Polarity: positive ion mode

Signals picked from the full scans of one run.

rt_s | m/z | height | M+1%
493 | 160.973 | 4.1e0 | -
493 | 165.990 | 9.5e0 | -
494 | 100.509 | 2.0e1 | -
494 | 158.002 | 1.8e1 | -
494 | 114.976 | 1.0e1 | -
494 | 228.197 | 2.7e1 | -
494 | 171.992 | 1.9e1 | -
494 | 113.014 | 1.1e1 | -
494 | 117.961 | 1.0e1 | -
495 | 143.960 | 1.3e1 | -
495 | 125.984 | 4.1e0 | -
495 | 117.938 | 9.9e0 | -
495 | 137.987 | 5.1e0 | -
496 | 102.016 | 5.1e0 | -
496 | 102.132 | 4.1e0 | -
497 | 172.000 | 1.5e1 | -
497 | 143.967 | 1.4e1 | -
497 | 100.011 | 6.1e0 | -
498 | 250.173 | 8.9e0 | -
498 | 116.972 | 4.1e0 | -
499 | 228.193 | 3.5e1 | -
499 | 158.006 | 1.4e1 | -
499 | 115.964 | 2.0e1 | -
499 | 211.173 | 8.1e0 | -
500 | 130.007 | 1.1e1 | -
500 | 111.989 | 1.9e1 | -
501 | 112.959 | 1.5e1 | -
501 | 100.014 | 1.0e1 | -
501 | 126.950 | 8.1e0 | -
501 | 250.180 | 5.1e0 | -
503 | 228.198 | 2.4e1 | -
503 | 158.007 | 1.8e1 | -
504 | 241.889 | 1.8e1 | -
504 | 165.990 | 9.7e0 | -
504 | 114.073 | 5.9e0 | -
505 | 143.962 | 1.9e1 | -
505 | 182.984 | 1.8e1 | -
505 | 100.010 | 8.1e0 | -
505 | 102.032 | 6.9e0 | -
506 | 154.985 | 2.1e1 | -
506 | 130.011 | 1.0e1 | -
506 | 113.014 | 9.1e0 | -
506 | 100.014 | 7.1e0 | -
507 | 141.961 | 3.9e1 | -
507 | 145.936 | 1.5e1 | -
507 | 114.976 | 8.1e0 | -
507 | 113.057 | 4.1e0 | -
507 | 139.991 | 1.8e1 | -
508 | 171.995 | 1.4e1 | -
508 | 102.038 | 8.0e0 | -
508 | 155.980 | 5.4e0 | -
508 | 115.965 | 1.7e1 | -
508 | 147.968 | 1.0e1 | -
509 | 171.145 | 5.1e0 | -
510 | 149.956 | 9.1e0 | -
510 | 337.277 | 6.1e0 | -
511 | 126.961 | 8.1e0 | -
511 | 259.892 | 7.1e0 | -
511 | 171.990 | 1.6e1 | -
512 | 159.972 | 1.8e1 | -
512 | 153.977 | 6.1e0 | -
512 | 130.010 | 1.2e1 | -
513 | 114.973 | 1.3e1 | -
513 | 324.226 | 7.1e0 | -
513 | 241.893 | 1.7e1 | -
514 | 111.521 | 1.8e1 | -
514 | 183.962 | 6.1e0 | -
514 | 144.989 | 4.5e0 | -
514 | 274.870 | 4.1e0 | -
515 | 141.962 | 4.3e1 | -
515 | 102.092 | 5.1e0 | -
515 | 223.990 | 4.1e0 | -
515 | 115.964 | 2.5e1 | -
515 | 169.980 | 2.1e1 | -
515 | 159.972 | 1.8e1 | -
517 | 116.976 | 4.1e0 | -
518 | 187.958 | 1.0e1 | -
518 | 291.199 | 8.1e0 | -
518 | 144.984 | 1.2e1 | -
518 | 100.016 | 7.0e0 | -
519 | 337.278 | 8.1e0 | -
519 | 114.079 | 5.1e0 | -
520 | 101.511 | 4.1e0 | -
520 | 139.993 | 1.8e1 | -
521 | 158.004 | 1.8e1 | -
521 | 143.959 | 1.5e1 | -
521 | 124.957 | 6.1e0 | -
521 | 149.027 | 5.1e0 | -
521 | 146.979 | 5.1e0 | -
522 | 114.969 | 2.2e1 | -
522 | 241.886 | 1.7e1 | -
522 | 171.995 | 1.5e1 | -
523 | 112.084 | 4.1e0 | -
523 | 112.515 | 1.1e1 | -
524 | 204.970 | 5.1e0 | -
524 | 153.981 | 1.0e1 | -
525 | 171.998 | 1.3e1 | -
525 | 140.957 | 5.3e0 | -
525 | 111.520 | 2.0e1 | -
525 | 159.966 | 1.5e1 | -
